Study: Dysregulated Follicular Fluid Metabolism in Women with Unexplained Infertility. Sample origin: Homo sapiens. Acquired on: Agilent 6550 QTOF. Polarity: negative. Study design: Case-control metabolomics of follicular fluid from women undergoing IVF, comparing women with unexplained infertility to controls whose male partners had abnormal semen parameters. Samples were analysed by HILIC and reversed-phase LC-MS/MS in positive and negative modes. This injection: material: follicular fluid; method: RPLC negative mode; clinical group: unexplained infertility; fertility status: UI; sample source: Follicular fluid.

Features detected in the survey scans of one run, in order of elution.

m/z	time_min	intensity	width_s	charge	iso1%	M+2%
196.9405	18.61	4.8e2	13	-	-	-
181.8932	18.61	4.5e2	24	-	-	-
230.9792	18.61	4.2e2	6	-	-	-
210.9435	18.63	7.3e2	46	-	-	-
170.9823	18.63	6.9e2	34	-	-	-
202.7982	18.63	6.1e2	21	-	-	-
256.9451	18.63	5.8e2	10	-	-	-
176.9939	18.63	5.1e2	35	-	-	-
145.8803	18.63	4.9e2	40	-	-	-
260.9235	18.63	4.8e2	14	-	-	-
279.8522	18.63	4.8e2	26	-	-	-
226.9896	18.63	3.7e2	9	-	-	-
236.8517	18.63	2.8e2	8	-	-	-
141.8854	18.65	2.1e3	88	-	-	-
256.8183	18.65	6.9e2	26	-	-	-
192.8830	18.65	6.8e2	13	-	-	-
270.7896	18.65	4.2e2	10	-	-	-
276.9871	18.65	3.9e2	10	-	-	-
110.9222	18.65	3.3e2	9	-	-	-
232.9264	18.69	9.7e2	18	-	-	-
204.8205	18.69	6.6e2	100	-	-	-
140.9497	18.69	4.1e2	10	-	-	-
248.9188	18.69	3.5e2	16	-	-	-
408.8915	18.69	3.5e2	12	-	-	-
260.7805	18.72	9.0e2	98	-	-	-
258.7587	18.72	7.2e2	100	-	-	-
253.8207	18.72	6.3e2	55	-	-	-
228.9517	18.72	5.5e2	13	-	-	-
230.8437	18.72	4.5e2	12	-	-	-
286.8738	18.72	4.3e2	35	-	-	-
220.9794	18.74	4.9e2	21	-	-	-
214.8464	18.74	3.5e2	7	-	-	-
136.9791	18.74	3.4e2	12	-	-	-
178.9705	18.75	1.0e3	8	-	-	-
192.9856	18.75	1.0e3	36	-	-	-
162.9968	18.75	8.5e2	39	-	-	-
218.9816	18.75	6.0e2	44	-	-	-
238.8873	18.75	5.4e2	5	-	-	-
206.8623	18.75	4.5e2	13	-	-	-
223.8351	18.79	1.8e3	48	-	-	-
